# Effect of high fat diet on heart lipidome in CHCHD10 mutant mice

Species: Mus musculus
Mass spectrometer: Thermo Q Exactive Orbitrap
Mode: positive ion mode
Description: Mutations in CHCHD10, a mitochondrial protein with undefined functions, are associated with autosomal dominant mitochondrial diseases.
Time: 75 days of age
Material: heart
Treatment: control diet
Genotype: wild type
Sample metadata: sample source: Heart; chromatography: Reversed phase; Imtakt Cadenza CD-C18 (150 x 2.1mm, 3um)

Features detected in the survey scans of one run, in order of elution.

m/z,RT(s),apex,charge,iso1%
699.4077,305,9.5e5,-,-
363.2881,305,6.8e5,-,-
609.2963,305,5.3e5,-,-
417.3391,306,5.3e6,-,-
423.3283,306,4.7e5,-,-
723.4425,306,4.5e5,-,-
710.2766,307,5.6e5,-,-
580.4398,307,3.4e5,-,-
756.5440,310,5.5e5,1,45
572.2955,311,6.2e5,1,49
655.3142,311,3.2e5,-,-
332.3301,312,2.1e6,1,33
1133.6508,313,1.7e6,1,66
509.2861,313,1.3e6,-,-
340.3199,313,8.7e5,-,-
386.3254,313,5.6e5,-,-
567.3236,314,5.8e6,-,-
1115.6041,314,2.6e6,1,67
712.5194,314,1.1e6,1,29
491.2753,314,9.2e5,-,-
1091.6045,315,5.1e6,1,75
1037.6540,315,2.8e6,1,71
1109.6503,315,1.1e6,1,76
1107.5759,315,8.8e5,1,71
675.4065,315,7.2e5,-,-
1073.5573,317,2.6e6,1,57
1019.6070,317,1.3e6,1,53
1107.4957,317,5.7e5,-,-
1113.5835,317,4.6e5,-,-
564.2479,318,4.0e6,1,30
1095.5388,318,5.5e5,-,-
1090.5291,318,4.6e5,-,-
582.2096,318,4.5e5,-,-
668.4925,319,1.1e6,-,-
445.3600,319,6.1e5,-,-
476.3100,319,4.2e5,-,-
516.3050,320,3.2e6,1,33
532.2793,320,1.4e6,1,28
570.2558,320,1.1e6,-,-
567.2857,320,6.0e5,-,-
486.3782,320,5.2e5,-,-
1041.5890,320,5.0e5,1,83
613.3252,320,3.8e5,-,-
624.4652,321,9.7e5,1,33
1063.6685,322,5.2e6,1,53
1061.6522,322,1.9e6,1,57
1013.6533,322,1.9e6,1,65
1085.6517,322,1.1e6,1,42
961.6833,322,6.9e5,-,-
363.2882,322,6.1e5,-,-
666.4764,322,4.3e5,-,-
1090.6863,323,1.2e6,1,25
502.3279,323,1.2e6,-,-
560.2933,323,7.6e5,-,-
1089.5873,323,4.6e5,1,68
586.2294,323,3.6e5,-,-
1045.6224,325,3.8e6,1,62
1067.6040,325,2.6e6,1,55
512.3341,325,1.1e6,-,-
580.4388,325,9.4e5,-,-
508.2822,325,8.4e5,-,-
1114.6869,325,7.7e5,-,-
1027.5754,326,3.7e6,1,45
592.3363,326,3.5e6,1,32
876.7985,326,2.5e6,-,-
850.7830,326,1.8e6,-,-
608.3106,326,1.7e6,-,-
399.2494,326,1.7e6,1,13
1021.6218,326,1.4e6,1,66
848.7675,326,1.3e6,-,-
902.8142,326,1.3e6,-,-
482.3232,326,1.1e6,-,-
878.8127,326,9.8e5,-,-
904.8291,326,9.5e5,-,-
492.3670,326,7.6e5,1,44
1096.6404,326,4.0e5,-,-
1083.5773,326,3.6e5,-,-
545.3851,326,3.5e5,-,-
572.3332,327,3.5e6,1,34
361.2726,327,3.2e6,1,28
1049.5569,327,1.0e6,1,63
1079.5671,327,4.4e5,-,-
1071.5378,327,3.6e5,-,-
524.2735,328,4.7e6,1,30
452.2757,328,2.8e6,1,26
540.2481,328,1.2e6,1,20
1003.5754,328,1.2e6,1,48
546.2561,328,5.8e5,-,-
536.4151,328,4.6e5,-,-
1055.5715,328,3.9e5,1,41
1025.5572,328,3.6e5,-,-
592.2426,328,3.6e5,-,-
576.2684,329,1.0e6,-,-
279.1584,329,3.7e5,-,-
465.4046,330,1.2e6,1,28
639.3423,330,8.4e5,1,36
326.3771,330,4.2e5,-,-
282.2783,332,5.1e6,1,18
300.2889,332,3.2e6,1,20
281.2944,332,6.3e5,-,-
480.2969,333,5.5e5,-,-
468.3673,334,4.6e6,1,37
337.2726,334,1.7e6,1,18
997.6227,334,1.2e6,1,28
1089.6825,334,8.8e5,1,42
573.3024,334,7.2e5,1,40
604.2903,334,6.4e5,-,-
651.4078,334,6.0e5,-,-
675.4450,334,5.5e5,-,-
593.3000,334,5.2e5,-,-
1047.6315,334,4.9e5,-,-
1085.6514,334,4.8e5,-,-
430.3520,334,4.3e5,-,-
501.2781,334,4.3e5,-,-
412.3410,334,3.4e5,-,-
1061.6515,335,4.5e6,1,50
303.2311,335,1.7e6,1,24
470.3839,335,1.5e6,1,36
1021.6220,335,1.2e6,1,53
627.2979,335,9.8e5,1,23
1043.6053,335,9.7e5,1,38
548.3336,335,7.9e5,-,-
598.3482,335,6.9e5,1,35
1019.6043,335,6.7e5,-,-
539.3131,335,5.7e5,-,-
1077.6272,335,5.6e5,1,56
862.5544,335,4.7e5,-,-
503.3328,335,4.4e5,-,-
1109.6515,335,4.3e5,-,-
662.2782,335,3.8e5,-,-
528.3083,336,3.1e6,1,34
586.3484,336,1.7e6,1,36
610.3086,336,7.9e5,1,35
313.2729,336,5.5e5,-,-
550.2885,336,4.2e5,-,-
573.4068,336,3.3e5,-,-
643.2717,336,3.3e5,-,-
722.5041,337,3.9e5,-,-
530.2860,339,1.3e6,1,30
450.3566,339,1.1e6,1,28
504.3054,339,8.1e5,1,26
284.3304,340,3.6e6,1,21
569.3033,340,8.5e5,-,-
459.2877,340,6.3e5,-,-
474.3577,340,6.2e5,-,-
478.3276,340,5.3e5,-,-
329.2248,340,4.9e5,1,13
678.4766,340,4.4e5,-,-
392.3126,340,3.6e5,1,25
352.3200,340,3.5e5,1,31
481.2702,341,6.3e5,1,27
810.5975,341,4.3e5,-,-
834.5995,341,4.1e5,-,-
394.3285,341,4.0e5,-,-
788.6135,341,3.6e5,-,-
385.1770,341,3.2e5,-,-
581.3071,342,1.7e6,1,24
599.3177,342,1.2e6,1,32
584.3106,342,8.5e5,1,43
621.3001,342,7.2e5,1,41
634.4507,342,5.1e5,1,38
372.3463,342,4.6e5,1,15
1115.6986,342,3.4e5,-,-
354.3356,342,3.3e5,-,-
630.4776,342,3.2e5,-,-
608.3099,343,4.6e6,1,34
562.3493,343,1.1e6,1,41
1139.7012,343,6.9e5,1,49
552.3420,343,3.6e5,-,-
339.2886,344,5.1e6,1,24
500.2737,344,2.7e6,1,25
511.3025,344,1.4e6,1,28
533.2839,344,1.3e6,-,-
298.3461,344,6.9e5,1,19
493.2913,344,6.1e5,1,28
522.2559,344,5.2e5,1,31
516.2493,344,4.3e5,-,-
1047.6384,344,3.8e5,1,52
555.2658,344,3.5e5,-,-
955.5757,344,3.2e5,1,68
1069.6209,344,3.1e5,-,-
618.3516,346,6.3e5,1,30
664.4286,346,3.9e5,1,32
984.5532,347,5.3e5,-,-
590.4254,347,4.6e5,1,38
1076.6137,347,3.3e5,1,51
645.3320,347,3.2e5,-,-
449.2653,348,4.0e6,1,25
523.2437,348,7.9e5,1,31
530.3441,348,7.1e5,-,-
595.3168,348,6.6e5,1,29
545.2247,348,3.5e5,-,-
962.5714,348,3.4e5,1,54
879.8180,348,3.3e5,-,-
456.3676,348,3.2e5,-,-
969.5664,348,3.2e5,-,-
507.2688,349,6.2e6,1,24
529.2507,349,1.3e6,1,24
515.3831,349,8.6e5,1,35
991.5479,349,7.4e5,1,63
531.3456,349,6.1e5,1,29
370.3307,349,5.9e5,1,24
1013.5300,349,5.7e5,1,49
756.5452,349,4.7e5,1,38
302.3047,350,1.6e6,1,22
553.3270,350,4.4e5,-,-
598.3491,351,5.3e5,1,40
284.2941,351,4.5e5,-,-
546.3976,351,4.3e5,1,33
512.4152,351,3.2e5,1,36
504.3076,353,7.7e5,1,27
712.5190,353,6.7e5,1,54
485.3034,353,3.4e5,1,26
1012.5864,353,3.3e5,1,37
1034.5676,353,3.2e5,-,-
550.2893,354,5.3e6,1,28
387.2885,354,1.4e6,1,28
566.2639,354,9.5e5,1,36
572.2715,354,9.4e5,1,32
1055.6074,354,5.6e5,1,57
369.1243,354,4.1e5,1,23
1077.5875,354,3.3e5,-,-
507.2854,354,3.2e5,1,22
504.3433,355,1.3e6,1,28
476.3727,356,1.2e6,1,36
511.3021,356,9.3e5,-,-
342.3359,356,9.2e5,1,21
668.4930,356,9.0e5,1,43
493.2918,356,7.3e5,1,32
1023.6385,356,4.2e5,1,65
1045.6214,356,4.0e5,1,59
475.2813,356,3.8e5,1,26
534.2945,357,6.0e6,1,25
270.3148,357,1.4e6,1,22
991.6698,357,1.1e6,1,50
478.3274,357,7.5e5,-,-
603.2980,357,6.6e5,1,25
1013.6512,357,4.9e5,1,55
776.5708,358,5.1e5,1,31
806.5673,358,4.0e5,-,-
450.3568,360,2.0e6,1,32
256.2992,360,1.0e6,1,22
368.3152,360,6.8e5,1,25
483.2854,360,4.5e5,1,34
466.3280,360,4.0e5,1,35
475.2963,360,3.9e5,-,-
461.3034,360,3.9e5,-,-
331.2405,360,3.5e5,1,12
610.3261,361,7.5e5,1,30
506.3597,361,7.3e5,1,26
624.4666,361,7.2e5,1,41
732.5447,361,4.8e5,1,47
612.3640,361,3.3e5,1,45
594.3518,362,1.9e6,1,33
610.3690,362,4.4e5,-,-
368.3515,363,2.4e6,1,26
360.3618,363,5.5e5,1,29
556.3023,363,3.8e5,-,-
420.3314,363,3.6e5,1,27
551.3801,364,1.7e6,-,-
567.3538,364,6.2e5,-,-
580.4409,364,5.5e5,1,47
664.2951,364,4.0e5,-,-
947.7035,364,3.8e5,-,-
1049.6548,364,3.4e5,-,-
629.3139,366,1.1e6,1,28
612.3236,366,8.4e5,1,45
688.5184,366,6.8e5,1,46
602.2953,366,3.4e5,-,-
600.4666,366,3.1e5,-,-
1065.6832,367,5.0e6,1,56
1050.7462,367,1.1e6,-,-
658.5087,367,4.8e5,1,35
1082.6592,367,4.4e5,-,-
556.4404,367,3.9e5,-,-
505.3466,367,3.2e5,-,-
462.2971,368,2.8e6,1,24
778.9936,368,1.3e6,2,52
792.5032,368,4.4e5,-,-
399.3571,368,3.2e5,-,-
1055.6408,369,2.4e6,1,78
580.3597,369,1.8e6,-,-
644.4936,369,8.6e5,-,-
1016.1647,369,7.6e5,-,-
478.3279,370,5.9e6,1,48
1010.6435,370,1.8e6,2,100
1029.6253,371,6.0e6,1,50
1014.1540,371,4.0e6,-,-
1002.6578,371,1.7e6,2,71
580.2914,371,1.2e6,-,-
939.6978,371,1.1e6,-,-
1020.6331,371,9.9e5,-,-
765.9859,372,2.6e6,2,108
1018.1285,372,1.9e6,2,134
515.3124,372,1.7e6,2,47
965.7142,372,1.5e6,-,-
762.9771,372,1.3e6,2,70
1026.6583,372,1.2e6,2,142
1023.6380,372,6.8e5,-,-
581.3627,372,3.3e5,-,-
452.3724,374,6.0e6,1,24
530.3225,374,1.8e6,1,22
586.3071,374,1.5e6,-,-
524.2990,374,9.3e5,-,-
594.3744,374,9.2e5,-,-
1027.6619,375,9.1e5,-,-
603.2973,375,7.8e5,-,-
1098.6294,375,6.5e5,-,-
1023.7230,376,1.9e6,-,-
1062.6836,376,1.4e6,-,-
1030.6809,376,8.5e5,-,-
414.3570,376,5.5e5,-,-
651.4437,376,4.7e5,-,-
346.3326,377,9.0e5,1,18
550.3497,377,6.9e5,-,-
542.3222,377,4.6e5,-,-
284.3304,377,4.0e5,-,-
1079.7706,378,2.8e6,1,59
1056.7837,378,2.0e6,-,-
511.3866,378,1.1e6,-,-
1076.7565,378,7.8e5,-,-
619.3664,378,6.4e5,-,-
614.4821,378,5.6e5,-,-
1049.7373,379,2.2e6,-,-
488.3548,379,1.8e6,-,-
286.3098,379,1.2e6,1,28
527.3851,379,1.1e6,-,-
1069.7169,379,1.0e6,1,57
1088.7003,379,9.7e5,1,64
1008.6981,379,8.4e5,1,56
1031.6838,379,5.4e5,-,-
991.7236,379,4.1e5,-,-
1065.6831,381,6.3e6,1,54
504.3428,381,1.5e6,1,44
556.4404,381,1.0e6,1,35
1081.6548,381,8.9e5,-,-
526.4302,381,7.7e5,-,-
1091.7023,381,6.3e5,-,-
1001.6529,381,4.7e5,-,-
653.4230,381,4.5e5,-,-
982.6824,382,1.6e6,1,51
487.3206,382,5.4e5,-,-
629.3143,382,5.4e5,-,-
677.4598,382,5.3e5,-,-
357.2560,382,4.7e5,-,-
566.3465,382,4.6e5,-,-
494.3234,382,4.0e5,-,-
622.3704,382,3.6e5,-,-
480.1569,382,3.5e5,-,-
606.3060,382,3.5e5,-,-
340.2919,382,3.4e5,-,-
975.6386,383,3.9e6,1,45
997.6207,383,3.0e6,1,58
436.2811,383,1.7e6,1,28
1004.6642,383,1.4e6,1,56
949.6231,383,1.0e6,1,58
612.3231,383,8.0e5,-,-
1019.6034,383,7.7e5,1,49
526.3649,383,5.6e5,-,-
445.1193,383,4.9e5,-,-
509.3011,383,4.1e5,-,-
355.2406,383,3.3e5,-,-
907.5764,384,2.4e6,1,52
313.2729,384,1.6e6,1,18
929.5586,384,1.2e6,1,74
598.3852,384,1.1e6,1,27
971.6049,384,9.8e5,1,52
951.5395,384,4.8e5,-,-
485.3039,384,4.5e5,-,-
1013.5926,384,4.5e5,1,72
463.1298,384,4.3e5,-,-
371.1007,384,3.8e5,-,-
523.2601,384,3.4e5,-,-
621.3319,385,1.7e6,1,33
498.2557,385,1.3e6,1,27
492.2479,385,9.6e5,1,28
512.4152,385,9.3e5,1,25
507.2847,385,5.7e5,-,-
608.3904,385,5.4e5,1,42
878.8138,385,3.7e5,-,-
667.3735,385,3.5e5,1,40
874.7826,385,3.5e5,-,-
606.3740,385,3.4e5,-,-
686.5031,385,3.3e5,-,-
993.5871,385,3.2e5,-,-
514.2300,385,3.1e5,-,-
643.3138,386,4.9e5,1,35
408.2864,388,7.9e5,1,32
564.3651,389,1.5e6,1,32
940.6359,389,1.4e6,1,44
392.3125,389,1.1e6,1,26
415.3883,389,1.0e6,1,29
962.6181,389,7.1e5,1,42
666.4322,389,6.4e5,1,45
309.3257,389,6.0e5,-,-
560.3307,389,3.3e5,1,27
538.3492,390,5.1e6,1,31
531.3151,390,1.2e6,1,27
478.3884,390,7.7e5,1,42
622.4065,390,5.6e5,1,32
